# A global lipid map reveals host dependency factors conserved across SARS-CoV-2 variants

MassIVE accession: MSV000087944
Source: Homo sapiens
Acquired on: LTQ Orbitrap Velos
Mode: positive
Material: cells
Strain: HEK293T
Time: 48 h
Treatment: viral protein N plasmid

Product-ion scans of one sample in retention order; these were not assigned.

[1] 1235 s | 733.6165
184.0480 : 100
185.1075 : 31
186.0345 : 8
675.3716 : 2
715.6116 : 20

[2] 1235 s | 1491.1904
713.7228 : 2
731.0691 : 12
731.7083 : 57
745.7198 : 3
760.6160 : 97
761.5858 : 3
774.6476 : 9
863.8126 : 1
884.6367 : 1
914.6411 : 2
941.8068 : 1
943.0392 : 24
943.7595 : 100
1432.1506 : 2

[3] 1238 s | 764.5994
125.0004 : 1
184.0541 : 2
184.0745 : 100
185.0781 : 44
186.0789 : 48
187.0824 : 11
188.0835 : 2

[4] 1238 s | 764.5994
184.0789 : 100
185.0961 : 52
186.0630 : 46
187.0622 : 14
188.0962 : 3
497.4379 : 2
499.4417 : 2
500.5381 : 2
507.4191 : 2
508.5048 : 1

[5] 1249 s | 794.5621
184.0346 : 29
651.5717 : 8
652.6262 : 32
653.5923 : 100
695.6483 : 1

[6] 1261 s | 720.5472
184.0858 : 3
577.6070 : 11
578.6688 : 15
579.6393 : 100

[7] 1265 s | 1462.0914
577.6136 : 42
603.4921 : 34
718.6128 : 40
743.1898 : 9
744.6390 : 100

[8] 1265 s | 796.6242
184.0548 : 80
185.0787 : 1
508.4742 : 1
591.7150 : 1
613.6031 : 19
655.7357 : 1
737.5862 : 100

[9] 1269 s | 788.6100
184.0503 : 100
185.0574 : 23
186.0457 : 5
441.3818 : 1
506.3656 : 3
524.5916 : 1

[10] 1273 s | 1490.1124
603.7008 : 5
604.7714 : 9
605.4490 : 9
732.7657 : 19
745.4628 : 100
746.4655 : 29
761.6397 : 11
786.5228 : 20
787.6439 : 8

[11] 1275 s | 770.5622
184.0672 : 16
627.6186 : 11
628.7308 : 21
629.6460 : 100
711.5591 : 1

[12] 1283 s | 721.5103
125.0012 : 1
184.0459 : 2
184.0500 : 1
184.0742 : 100
185.0779 : 23
186.0787 : 12
187.0817 : 2

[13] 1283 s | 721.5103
184.0265 : 100
185.0350 : 24
186.0310 : 14
187.1499 : 1
479.4855 : 2
480.4238 : 4
481.5033 : 3
482.4413 : 3
578.4822 : 2
579.5403 : 1
580.6748 : 2
597.5536 : 1

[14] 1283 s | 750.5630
184.0902 : 100
185.1572 : 20
186.0795 : 9
364.3831 : 6
387.3670 : 2
392.3756 : 9
609.6592 : 4
625.7053 : 3
626.5858 : 13
627.6015 : 3
663.5574 : 6
706.5862 : 9
707.6359 : 20
732.6401 : 4

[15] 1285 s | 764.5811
184.0400 : 3
280.2913 : 3
361.3549 : 2
378.2932 : 100
378.8956 : 5
387.3327 : 53
404.3274 : 8
406.3999 : 3
623.5101 : 2
663.5907 : 1
746.5847 : 15

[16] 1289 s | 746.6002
184.0553 : 100
185.0608 : 22
186.0682 : 8
478.5428 : 1
479.4581 : 1
480.4960 : 1
481.4150 : 1
482.4565 : 1
504.4848 : 2
505.4495 : 5
506.4335 : 4
603.6763 : 1
604.7705 : 1
605.6204 : 12

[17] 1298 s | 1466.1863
720.5632 : 100
721.5717 : 39
722.5614 : 18
734.5729 : 12
744.6073 : 16
745.7021 : 27
746.6003 : 88
758.5779 : 4
759.6624 : 6
760.6548 : 12
903.6624 : 9
928.7660 : 4
929.7271 : 11
1407.2496 : 8

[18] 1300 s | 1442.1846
720.6628 : 61
721.7015 : 100
722.6826 : 49
734.7192 : 8
735.6908 : 14
736.7474 : 8
806.5051 : 1
903.0653 : 1
903.8835 : 4
904.7595 : 6
905.7435 : 5
1382.3367 : 1
1383.3207 : 4

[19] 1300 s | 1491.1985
720.6161 : 100
721.5972 : 74
734.5782 : 15
735.6556 : 11
744.5278 : 70
745.6316 : 49
746.6104 : 93
747.6160 : 73
770.6253 : 69
771.6075 : 67
784.5748 : 16
785.7179 : 12
928.6237 : 10
1432.2959 : 16

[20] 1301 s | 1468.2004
720.6363 : 58
721.6448 : 86
722.6302 : 44
735.6759 : 14
736.7357 : 9
746.6400 : 58
747.6583 : 100
748.6515 : 53
760.5869 : 12
761.6205 : 14
762.6803 : 8
904.7233 : 9
930.7041 : 8
1409.2418 : 9

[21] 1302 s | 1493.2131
720.5844 : 2
721.5470 : 3
745.1224 : 2
746.5696 : 100
747.5922 : 87
748.6122 : 2
760.6379 : 15
761.6027 : 12
771.6384 : 2
772.6689 : 3
929.6748 : 10
930.6418 : 8
1433.2885 : 2
1434.2339 : 6

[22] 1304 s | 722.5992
125.0005 : 1
184.0744 : 100
184.0999 : 1
184.1039 : 2
185.0780 : 26
186.0788 : 12

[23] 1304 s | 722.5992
184.0341 : 100
185.0347 : 37
186.0504 : 15
484.4587 : 2

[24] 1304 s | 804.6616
184.0342 : 14
386.4079 : 27
387.3347 : 11
418.3552 : 40
419.3503 : 50
420.3131 : 31
605.6771 : 47
619.5456 : 66
663.5555 : 100
745.5751 : 69
746.5779 : 29
761.5512 : 92
774.2473 : 10
786.4332 : 19

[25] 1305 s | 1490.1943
683.6477 : 5
720.5879 : 34
734.6254 : 6
743.6701 : 13
744.6465 : 64
746.5802 : 100
758.6755 : 13
760.7603 : 15
768.5975 : 7
769.6797 : 13
770.6769 : 26
927.7595 : 5
929.7543 : 6
1431.2820 : 6

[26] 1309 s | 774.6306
184.0259 : 100
185.0245 : 21
186.0266 : 5
414.3674 : 1
633.5569 : 1
731.5143 : 12

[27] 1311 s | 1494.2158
746.6544 : 64
747.7082 : 100
748.6956 : 52
760.6847 : 8
761.7756 : 16
762.6954 : 7
832.8126 : 1
871.7245 : 1
929.7405 : 5
930.8358 : 9
931.7891 : 6
1435.3246 : 5

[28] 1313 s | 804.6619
292.3588 : 4
390.3170 : 100
415.3209 : 55
464.4097 : 1
523.3715 : 3
538.3609 : 2
605.7151 : 3
619.7344 : 2
663.6002 : 8
746.7607 : 1
786.6018 : 15

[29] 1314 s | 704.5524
121.1015 : 4
184.0741 : 16
266.2852 : 12
267.2903 : 14
268.2909 : 5
313.2755 : 6
314.2787 : 15
315.2808 : 8
339.2911 : 64
340.2946 : 100
341.2975 : 63
364.2635 : 8
365.2672 : 15
366.2680 : 8

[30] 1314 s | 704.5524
267.2685 : 2
314.3804 : 3
315.3699 : 2
339.3187 : 21
340.3167 : 36
341.3537 : 24
364.2808 : 76
365.2915 : 100
366.2881 : 61
390.3153 : 10
391.2988 : 15
392.2852 : 10
563.5709 : 3
686.5835 : 41
